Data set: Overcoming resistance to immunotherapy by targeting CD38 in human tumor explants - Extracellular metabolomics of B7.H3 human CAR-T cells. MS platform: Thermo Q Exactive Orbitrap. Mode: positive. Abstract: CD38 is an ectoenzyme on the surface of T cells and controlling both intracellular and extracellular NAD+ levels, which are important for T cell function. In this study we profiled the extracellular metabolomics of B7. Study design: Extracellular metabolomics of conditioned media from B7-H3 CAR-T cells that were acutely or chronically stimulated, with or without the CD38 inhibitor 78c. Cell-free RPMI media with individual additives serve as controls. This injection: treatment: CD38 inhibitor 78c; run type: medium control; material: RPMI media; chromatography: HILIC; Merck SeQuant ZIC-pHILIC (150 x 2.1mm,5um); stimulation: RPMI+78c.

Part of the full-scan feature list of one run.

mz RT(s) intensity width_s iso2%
104.071 573 4.0e6 6 -
309.129 576 8.9e6 5 -
342.140 576 6.0e6 5 -
203.114 577 3.9e7 12 -
227.114 579 4.2e7 14 -
106.050 580 3.0e7 3 -
180.087 580 6.9e6 16 -
144.066 581 1.0e7 16 -
162.076 582 5.4e7 14 1
132.102 582 1.9e7 21 -
110.071 582 1.1e7 18 -
165.088 582 7.4e6 21 -
118.061 584 1.3e7 7 -
106.050 585 9.6e7 7 1
76.039 585 8.2e6 7 -
175.072 585 7.0e6 9 -
88.039 585 6.3e6 10 -
212.095 587 5.4e7 33 4
114.092 587 4.7e6 73 -
242.077 588 7.5e7 9 1
247.140 588 1.7e7 9 -
104.107 588 1.1e7 9 -
164.074 589 6.0e6 12 -
291.119 589 5.7e6 12 -
148.061 592 3.3e8 13 1
102.055 592 1.4e7 13 -
184.074 592 6.9e6 13 -
136.064 592 4.3e6 8 -
149.064 594 1.9e7 13 -
84.045 594 1.6e7 13 -
154.074 594 1.5e7 13 -
104.107 594 1.2e7 22 -
176.103 595 9.2e7 14 1
159.077 595 8.0e7 14 1
198.085 595 8.4e6 9 -
113.071 595 5.8e6 10 -
132.102 602 1.5e7 43 -
134.045 603 5.3e7 10 1
220.082 603 8.8e6 13 -
199.044 603 7.3e6 9 -
116.034 603 3.9e6 10 -
88.039 604 7.9e6 10 -
309.129 604 6.8e6 5 -
277.151 609 3.2e7 12 -
310.113 613 7.1e6 15 2
118.086 614 7.2e6 99 -
166.071 615 2.4e8 12 1
291.640 615 5.6e6 82 -
120.066 617 8.4e6 23 -
276.119 619 2.6e7 12 2
205.082 621 3.7e6 12 -
176.067 624 4.3e6 9 -
130.050 627 2.8e7 17 -
309.129 627 2.2e7 5 -
342.140 627 4.7e6 5 -
171.113 628 4.1e6 83 -
104.071 630 3.7e6 28 -
263.013 634 1.9e7 9 8
241.031 635 3.2e8 9 9
132.102 636 1.3e7 7 -
337.172 636 9.8e6 8 -
249.045 636 6.7e6 9 -
230.066 639 8.2e6 16 -
260.077 640 4.9e6 10 -
314.108 644 3.9e6 13 -
416.861 645 6.4e6 10 2
218.125 645 3.7e6 15 -
309.129 647 5.8e6 5 -
128.034 648 1.2e7 9 -
247.140 656 3.8e6 10 -
337.172 664 7.0e8 14 2
319.161 664 1.3e7 14 3
441.146 664 9.8e6 13 -
335.156 665 4.8e6 15 -
132.102 671 8.9e6 38 -
175.144 672 3.6e7 12 -
128.071 672 4.9e6 130 -
203.150 678 9.0e7 15 -
233.125 679 2.8e7 12 1
309.129 681 8.9e7 5 -
130.050 681 4.0e7 5 -
147.077 681 3.3e7 5 -
104.107 681 1.7e7 5 -
241.031 681 1.3e7 5 -
162.076 681 1.1e7 5 -
132.077 681 1.1e7 5 -
132.066 681 9.5e6 5 -
156.077 681 6.9e6 53 -
295.114 681 5.1e6 5 -
148.061 681 4.5e6 5 -
116.071 681 4.2e6 81 4
231.098 681 3.8e6 5 -
430.099 688 5.7e6 12 7
309.129 691 1.2e7 4 -
277.103 692 4.7e6 11 -
177.087 694 8.2e6 18 -
370.074 694 4.3e6 12 9
442.147 695 6.0e6 12 3
304.162 699 4.9e6 11 -
205.155 702 5.8e6 14 -
309.166 705 1.9e7 26 2
123.040 720 4.0e6 50 14
189.160 728 1.1e7 15 -
133.097 745 4.1e7 5 -
133.097 750 6.7e7 11 -
116.071 750 6.6e7 15 -
115.087 750 2.0e7 16 -
134.101 750 3.9e6 14 -
161.129 768 2.0e7 15 1
101.071 773 1.0e7 5 -
132.102 779 6.1e6 35 -
101.071 780 1.1e7 14 -
177.087 783 4.0e6 6 -
132.102 784 6.7e6 8 -
132.102 792 7.1e6 16 -
156.077 797 3.7e6 78 -
177.087 798 1.5e7 19 1
262.140 804 4.7e6 28 -
147.113 805 2.1e8 7 -
84.081 810 9.6e6 9 -
132.102 810 4.2e6 10 -
147.113 812 3.1e8 14 -
130.086 812 1.7e8 19 -
212.095 812 1.8e7 29 4
131.090 812 1.1e7 19 -
129.102 812 8.9e6 19 -
137.104 812 5.8e6 19 -
358.201 812 3.8e6 17 -
155.127 813 1.3e7 17 -
128.071 822 4.0e6 105 -
132.102 824 5.3e6 11 -
175.109 834 7.1e6 25 -
371.212 834 5.3e6 29 -
197.101 841 7.2e6 33 -
523.343 841 5.3e6 17 -
175.119 842 1.7e9 23 -
176.116 842 2.3e7 24 -
130.098 842 1.9e7 24 -
158.093 842 1.7e7 23 -
116.071 842 1.3e7 10 -
127.098 842 9.0e6 11 -
349.231 843 3.2e7 21 2
185.127 843 1.5e7 25 -
219.109 843 7.2e6 18 -
70.065 843 3.8e6 24 -
175.126 846 8.8e6 23 -
386.207 851 3.9e6 31 5
175.113 858 4.8e6 12 -
130.098 864 5.1e6 13 -
189.135 869 2.6e7 19 -
132.102 870 5.3e6 11 -
132.102 877 6.2e6 11 -
128.071 891 3.8e6 187 -
175.119 939 3.9e7 19 -
175.119 958 3.4e7 12 -
132.102 961 8.2e6 104 -
118.086 963 6.2e6 193 -
132.102 1001 8.3e6 52 -
175.119 1002 2.2e7 37 -
165.087 1042 3.4e7 21 -
128.954 1046 1.6e8 5 -
128.948 1052 3.7e6 11 -
130.958 1057 4.7e6 10 -
128.959 1058 5.9e6 30 -
252.928 1059 1.3e7 31 -
212.936 1060 4.1e6 33 -
128.957 1061 7.8e6 18 -
128.960 1061 4.6e6 22 -
884.795 1062 4.2e6 24 -
402.883 1063 2.6e7 29 -
632.848 1063 7.9e6 27 -
716.830 1063 7.6e6 26 -
420.867 1063 7.2e6 26 -
526.884 1063 6.6e6 29 -
446.847 1065 6.4e7 26 -
552.812 1065 3.1e7 26 3
208.939 1065 1.9e7 32 -
592.829 1065 1.3e7 26 -
592.803 1065 1.2e7 25 -
654.830 1065 1.2e7 26 -
658.775 1065 1.0e7 25 5
464.883 1065 1.0e7 29 -
548.866 1065 8.0e6 27 -
822.795 1065 7.2e6 23 -
782.776 1065 6.9e6 23 6
720.776 1065 6.2e6 24 6
906.777 1065 6.0e6 22 -
804.758 1065 5.0e6 23 6
764.739 1065 4.2e6 24 -
398.885 1065 3.9e6 29 -
698.766 1065 3.7e6 24 8
128.954 1066 8.0e8 33 1
234.918 1066 2.3e8 32 -
274.910 1066 2.2e8 31 2
340.882 1066 1.3e8 29 2
168.946 1066 8.7e7 33 -
380.875 1066 8.6e7 29 2
424.865 1066 2.7e7 27 3
570.848 1066 1.4e7 27 5
314.903 1066 1.1e7 31 3
358.893 1066 1.1e7 29 -
676.811 1066 1.1e7 24 6
760.794 1066 4.7e6 23 -
486.839 1067 3.4e7 26 3
318.900 1067 2.9e7 31 -
508.847 1067 1.6e7 26 -
486.865 1067 1.4e7 29 4
530.830 1067 1.4e7 26 4
614.811 1067 1.1e7 25 -
296.918 1067 9.9e6 32 -
698.793 1067 9.3e6 25 -
738.812 1067 6.6e6 26 -
354.895 1067 4.2e6 27 -
636.793 1068 1.2e7 24 -
128.949 1069 4.1e6 5 -
800.812 1070 6.1e6 25 -
380.900 1070 5.9e6 29 -
130.958 1070 4.7e6 8 -
130.958 1075 4.0e6 11 -
128.949 1079 4.1e6 13 -
396.849 1083 1.0e7 10 7
462.821 1083 6.3e6 10 7
290.884 1084 3.0e7 11 7
356.856 1084 1.6e7 11 6
334.874 1084 4.4e6 13 8
250.892 1085 3.8e7 11 7
144.928 1086 1.2e8 15 8
184.920 1086 1.5e7 14 7
372.830 1086 7.7e6 10 12
412.823 1086 5.1e6 10 -
160.902 1087 4.6e7 6 -
266.866 1089 1.8e7 14 16
306.858 1089 1.3e7 13 15
78.956 1089 9.2e6 17 -
200.894 1090 7.3e6 15 15
322.832 1091 5.3e6 14 -
176.876 1092 1.2e7 7 -
282.840 1092 7.7e6 14 -
160.902 1093 5.5e7 7 15
176.876 1097 1.2e7 9 22
94.930 1097 7.1e6 17 -
175.119 1110 4.1e6 14 -
175.119 1142 7.2e6 24 -
186.222 1152 8.1e6 82 -
118.086 1152 6.6e6 32 -
175.119 1154 8.0e6 12 -
212.095 1161 1.7e7 77 -
175.119 1161 9.1e6 18 -
291.640 1161 4.9e6 52 -
132.102 1188 6.1e6 44 -
221.125 1198 9.9e6 19 -
